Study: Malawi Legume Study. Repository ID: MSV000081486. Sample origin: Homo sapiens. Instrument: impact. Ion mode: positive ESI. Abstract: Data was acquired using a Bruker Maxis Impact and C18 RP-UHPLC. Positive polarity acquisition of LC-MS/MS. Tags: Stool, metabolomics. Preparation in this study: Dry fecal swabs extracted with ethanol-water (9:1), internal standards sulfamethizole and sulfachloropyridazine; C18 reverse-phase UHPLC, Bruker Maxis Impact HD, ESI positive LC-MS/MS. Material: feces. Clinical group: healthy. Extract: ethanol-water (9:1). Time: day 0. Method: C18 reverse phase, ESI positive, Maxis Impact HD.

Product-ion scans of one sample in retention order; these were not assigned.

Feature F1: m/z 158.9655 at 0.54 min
Main peaks: 153.9540 128.9496 125.0029 114.9680
Other peaks: 147.9541 146.9553 142.0557 135.9462 134.9847 130.9541 117.9327 116.9865 107.9471 91.9471

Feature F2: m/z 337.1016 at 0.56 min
Main peaks: 337.1040 219.0147
Other peaks: 335.2192 335.1614 335.0590 316.9947 302.1682 300.2447 295.1926 294.8377 292.0537 290.1099 263.8309 252.0650 249.0224 239.0383 218.9583 210.0324 203.0488 132.9309 128.0737 120.0775

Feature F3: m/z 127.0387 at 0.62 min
Main peaks: 127.0370 109.0324 84.9614
Other peaks: 120.9797 114.9673 105.0199 102.9722 84.0471 83.0902 83.0131

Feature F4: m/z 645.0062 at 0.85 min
Main peaks: 626.0875 617.9844 613.3445 603.2505 595.1633 594.6463 583.0298 552.3799 550.4436 545.7969 530.6379 529.4020 522.2720 493.8712 467.5068 463.4512 459.4515 442.8476 442.7950 422.9559 421.1649 412.4016 386.9182 385.8297 367.4092 366.1359 356.8864 313.2063 310.9334 288.8843 285.1651 252.9169 215.0195 206.9486

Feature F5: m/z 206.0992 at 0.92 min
Main peaks: 188.0685 146.0585
Other peaks: 190.0748 189.0716 170.0608 163.0044 160.0965 160.0756 159.0893 147.0640 144.0784 144.0078 143.0732 142.0671 141.0564 132.0794 118.0657 117.0639

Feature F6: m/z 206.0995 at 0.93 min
Main peaks: 188.0688 146.0595
Other peaks: 189.0716 188.0263 182.9722 179.9462 173.0267 170.0622 159.0904 159.0196 147.0629 144.0814 143.0744 142.0638 132.0769 118.0647 115.0546 106.0427 84.9612

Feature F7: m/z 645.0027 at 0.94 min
Main peaks: 645.0060 641.2545 622.0222 580.3499 578.9236 574.5453 567.7250 556.8312 555.8695 550.8116 535.9265 532.0182 522.7339 517.9076 502.6771 481.3899 476.1599 459.1570 408.9815 397.7687 358.0869 338.9081 325.2529 313.8403 300.8270 287.0133 268.8920 212.9376 182.9448

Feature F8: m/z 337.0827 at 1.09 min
Main peaks: 335.1200 332.9286 332.3194 331.2086 330.7824 313.2075 311.8787 308.9109 306.9197 304.8591 299.0523 264.9260 257.0276 256.0008 245.9758 244.8573 243.0234 227.0191 211.1230 207.1184 198.9476 196.0459 190.9585 98.0609

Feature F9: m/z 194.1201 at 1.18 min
Main peaks: 183.0272 170.9734 161.0306 157.0703 151.9420 135.0390 84.9580

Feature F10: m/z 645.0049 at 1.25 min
Main peaks: 645.0131 615.7745 604.0977 594.1168 582.2462 576.9210 571.9156 567.4321 562.0080 559.7191 551.5268 537.8055 518.0022 510.8168 508.1833 504.0149 500.1034 495.8267 491.4418 472.8421 471.0565 455.3054 449.7543 446.4551 442.9820 424.2433 420.1231 418.9179 371.9743 371.8716 356.9745 351.2948 350.0324 331.2156 327.0270 285.8177

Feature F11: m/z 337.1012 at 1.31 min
Main peaks: 337.1034 331.2153
Other peaks: 317.2423 313.1991 310.8922 295.0656 287.9425 260.1166 236.0550 223.9907 201.0294 83.0235

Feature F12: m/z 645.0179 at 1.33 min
Main peaks: 645.0206 622.0409 604.8667 604.7387 581.1505 573.9880 566.7014 565.7852 557.7560 543.6033 523.2698 518.8998 518.0389 505.0155 490.9194 480.4785 467.0810 446.9017 443.0334 433.2366 404.6595 374.4366 316.0318 308.0009 284.9203 258.8376 229.2920 220.9424

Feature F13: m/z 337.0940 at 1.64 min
Main peaks: 331.2107 314.9993 306.8814 301.9613 295.1870 294.9008 294.0746 250.9384 238.0480 220.9049 198.0013 177.0053 81.0358

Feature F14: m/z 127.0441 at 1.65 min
Main peaks: 118.9401 102.9720 86.9578 84.9601 84.0462

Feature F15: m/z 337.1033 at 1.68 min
Main peaks: 337.1031
Other peaks: 331.2114 312.0247 308.8901 297.9055 281.0056 273.1287 271.0088 267.9286 247.9869 232.9661 224.9164 214.9034 210.9932 209.8940 194.9487 192.8809 165.0323 151.1012 144.9933

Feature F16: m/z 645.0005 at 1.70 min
Main peaks: 645.0090 637.0709 621.9261 608.9247 602.0604 592.4183 588.8743 582.0544 581.1114 580.9235 573.7289 563.6743 531.7911 527.0932 517.9351 498.4859 494.5148 481.9573 476.9669 470.2477 461.2306 383.7971 382.3698 374.9717 360.9585 332.7983 319.9902 276.8929 163.0281

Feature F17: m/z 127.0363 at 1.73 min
Main peaks: 127.0387 120.9790 102.9715 84.9623
Other peaks: 120.0216 116.0011 110.0616 109.0239 85.9668

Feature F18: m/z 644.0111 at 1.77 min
Main peaks: 644.0143
Other peaks: 641.2953 640.9986 639.7162 635.0574 630.6739 625.3642 624.2318 616.8611 604.0396 603.0147 602.0081 600.4883 600.0961 587.1467 581.9966 579.7482 572.8423 562.7796 556.2677 554.3389 553.0450 546.3118 530.0256 488.7309 467.9201 458.8464 453.2643 422.9099 395.8732 395.0672 310.9640 260.0052 248.9686 224.9199 82.9465

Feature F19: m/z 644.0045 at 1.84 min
Main peaks: 644.0125
Other peaks: 640.9990 604.9997 604.4615 602.0361 593.4995 590.6392 588.0655 585.3685 581.9529 563.3099 551.4939 550.8431 545.4682 539.8792 531.2070 530.3647 521.8721 500.5721 492.8814 492.7809 490.9424 481.1526 472.0505 442.7553 440.8289 425.7281 406.8955 341.2497 335.9023 272.9468 149.0578

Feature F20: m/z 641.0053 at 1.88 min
Main peaks: 641.0004 624.1842 604.2278 602.0284 601.9634 599.2274 568.8136 565.9103 564.1487 563.7898 562.0101 551.8355 551.5414 548.9221 536.7418 511.0593 508.9753 507.7134 491.5728 443.3845 435.8466 432.4740 430.9521 426.4235 398.9781 395.8705 352.9430 344.0164 336.1924 304.9879 302.9629 299.8917 255.1477 230.1183 185.1143 157.0416

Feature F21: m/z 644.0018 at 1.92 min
Main peaks: 644.0085
Other peaks: 641.8958 624.1688 622.0287 572.3772 567.0057 565.8618 562.4658 557.2410 556.5844 553.9564 551.9361 551.0288 549.3987 546.9631 544.0914 531.9526 530.8333 520.0035 507.8990 501.0522 444.1404 426.0096 423.8798 420.8954 419.4968 419.3673 401.0649 323.2818 319.1984 294.3585 267.8246 233.0895 208.9406 183.9551 141.9962

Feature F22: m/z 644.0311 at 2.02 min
Main peaks: 642.0080 622.0272 611.3086 610.7828 603.0513 598.8669 571.1200 568.7338 552.0163 540.9387 539.9957 528.1515 512.5171 510.0784 507.9543 506.9164 502.1418 473.8846 471.3828 466.9132 462.8081 457.8800 451.7611 447.0875 445.7082 445.2808 426.8690 405.4336 389.9819 356.9088 348.8960 319.0458 263.0886 234.0066 225.8531 212.9137

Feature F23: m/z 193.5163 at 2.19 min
Main peaks: 189.9924 189.9597 177.0333 167.0321 152.9649 152.0850 135.0453 116.9968 92.0465

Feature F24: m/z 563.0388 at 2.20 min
Main peaks: 311.0220 295.0112 293.0119
Other peaks: 527.9916 520.5220 517.9803 516.4610 514.9898 510.0714 483.9364 467.4535 461.6919 461.0639 449.5480 447.8786 445.7644 425.4386 420.8780 417.0800 393.0567 388.9545 369.0864 363.0082 344.9986 331.2072 313.0300 310.9707 294.0171 293.9856 293.8215 292.9423 291.2021 271.0268 244.0326 217.9644 156.0129

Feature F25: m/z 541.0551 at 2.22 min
Main peaks: 271.0293 156.0108
Other peaks: 534.0911 514.8643 496.9179 491.0528 490.8526 490.3657 486.0197 483.2112 476.2994 472.0003 466.5027 453.1685 443.9596 418.3846 399.0634 378.0512 363.0031 326.9871 317.0016 296.9327 283.0525 274.0385 273.0498 273.0193 272.0252 267.1131 184.9944 158.0069 157.9306 157.0154 149.0608 116.0251 96.0519 92.0515

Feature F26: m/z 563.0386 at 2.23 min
Main peaks: 294.0157 293.0113
Other peaks: 523.5901 493.4813 490.8154 485.2014 473.4684 460.9070 414.8088 393.9968 381.9598 370.9418 368.4293 363.4384 349.8156 344.9784 335.1691 328.9648 327.9588 324.0356 317.1429 311.0186 308.9848 306.9331 299.0082 297.0005 295.0110 287.9087 271.0023 257.8858 231.9897 214.8655 156.0009 136.0116 132.9286 104.1067

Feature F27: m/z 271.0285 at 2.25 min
Main peaks: 271.0294 156.0103 108.0450
Other peaks: 158.0074 157.0115 120.0565 116.0263 110.0608 93.0547 92.0503

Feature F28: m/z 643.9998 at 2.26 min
Main peaks: 641.0072 610.3035 588.3773 563.2365 561.8801 561.6350 557.3070 546.3954 530.9257 522.2811 517.9275 517.6101 510.1653 506.0641 492.7616 491.8712 490.8744 485.3031 477.3530 471.4465 447.9719 442.1062 411.3418 404.8603 391.9227 384.3463 373.9088 353.9650 338.8665 338.0717 322.7799 309.9547 249.8841 248.9888 220.0588 183.1167

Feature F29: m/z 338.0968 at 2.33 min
Main peaks: 336.1172 335.2060 335.0738 333.8871 328.9766 328.9400 313.2046 310.0184 294.8827 294.0892 291.1497 264.9528 263.9539 261.2288 255.0280 250.9343 232.9261 205.0081 174.0157 170.0601 166.0618 133.9750 125.0926

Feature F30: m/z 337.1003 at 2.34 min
Main peaks: 337.1049
Other peaks: 334.9819 331.6989 331.2163 330.8862 314.1999 311.1815 304.9525 297.0623 290.1087 287.8890 286.9425 274.9001 267.9413 258.0717 257.7213 250.9505 247.0667 231.0146 230.9375 227.1302 214.9542 212.9507 208.0211 204.9993 202.9421 197.0175 191.0847 189.2258 182.9285 177.0652 139.1476 136.0831 113.0269

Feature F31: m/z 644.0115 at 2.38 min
Main peaks: 644.0095
Other peaks: 607.5065 586.2634 586.0057 572.4808 554.8605 551.7336 544.6130 543.9772 536.7260 521.8934 501.1163 491.8608 487.3942 478.7603 473.2279 462.9586 461.0431 451.1701 433.9929 426.2069 417.7398 415.7156 412.9602 404.4158 399.8458 392.0887 373.9294 367.9861 313.2020 312.9155 252.0789 212.9361 198.0861 175.0063 163.0064

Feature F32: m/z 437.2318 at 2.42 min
Main peaks: 437.2352
Other peaks: 422.7226 417.0087 410.2270 399.4474 394.0037 392.0385 390.4428 369.9771 367.0023 364.8267 362.2252 361.2108 357.2220 353.8905 353.1886 343.2160 342.9399 337.2174 332.3648 331.2158 329.1770 317.3653 316.9265 313.2163 310.9094 294.0148 257.0371 252.8522 247.1412 230.1041 217.9981 173.0172 170.9803 150.0274 144.9951

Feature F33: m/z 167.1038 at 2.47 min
Main peaks: 167.1045 162.0051 143.9955 125.9819 102.9705 84.9614
Other peaks: 151.0072 145.0306 142.9664 127.9392 126.9462 107.0691 85.9661

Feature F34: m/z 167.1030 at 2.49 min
Main peaks: 167.1035 162.0061 143.9961 125.9858 102.9729 84.9613
Other peaks: 156.0331 155.0275 154.9469 147.0354 144.9829 142.9530 140.9536 139.9783 134.0140 125.9547 120.0823 116.0001 83.0887 81.0352

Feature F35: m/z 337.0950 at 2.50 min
Main peaks: 335.2249 330.9257 330.8712 313.1686 313.0465 306.3799 299.0260 296.0411 295.0138 274.8922 267.9977 255.0480 249.0284 247.0414 228.9570 225.9525 215.0235 202.9521 197.0561 129.1023 124.0862 116.0720

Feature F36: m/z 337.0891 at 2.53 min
Main peaks: 335.2288 330.9139 324.9267 313.2004 310.9080 294.0535 277.9478 273.2011 252.9675 241.8712 237.9839 233.9380 232.9507 219.9566 218.9285 199.0791 173.9872 173.0183 170.0831 163.0189 142.0202 128.9900

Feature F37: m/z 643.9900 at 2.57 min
Main peaks: 640.8878 602.0175 601.9614 595.6523 579.4939 577.8257 570.2894 567.4636 554.4446 540.6831 528.0762 513.3663 506.2012 505.8035 505.0887 482.8412 480.8871 443.4713 443.2558 440.8484 439.9960 436.9689 435.9032 408.9189 402.8678 401.9913 392.8072 369.4123 364.9800 348.0634 319.9070 298.3488 271.1215 240.0967 190.9667 138.0616

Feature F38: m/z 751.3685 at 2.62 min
Main peaks: 589.3224 545.2977 366.1379 234.1105 204.0851 186.0771 168.0626 138.0543
Other peaks: 751.3616 742.3676 671.3461 670.3582 659.3569 635.3732 609.7850 602.3430 590.8508 569.2244 564.8200 546.3514 533.2078 527.2883 458.8915 444.2604 400.2708 367.1566 367.1307 312.1944 284.1954 223.0354 211.1358 205.0859 181.0939 144.0635 129.0526 126.0556

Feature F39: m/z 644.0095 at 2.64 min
Main peaks: 644.0136
Other peaks: 641.4881 640.8378 636.6763 620.9579 620.8815 602.0283 598.2002 597.1336 574.8246 558.9819 558.0359 546.8264 542.2805 532.7751 519.8814 517.7180 512.0181 495.0910 465.9644 464.2875 455.0369 452.3513 446.3418 429.2482 420.9097 414.8341 408.9160 398.9013 369.1714 318.9629 284.9876 283.0258 262.1090 215.0188 122.9798

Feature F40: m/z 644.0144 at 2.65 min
Main peaks: 644.0104 641.0049
Other peaks: 642.0148 640.9548 640.8397 625.8787 622.0426 606.0049 589.7458 579.9762 560.4929 544.4504 543.3337 531.8962 521.8275 518.0301 499.8852 481.1441 470.7206 466.8716 464.1288 451.9798 404.9436 392.9001 345.0326 329.8529 324.0521 313.2076 312.0271 245.0484 227.0599 186.9170 184.8756 170.9898 167.0660 162.0909
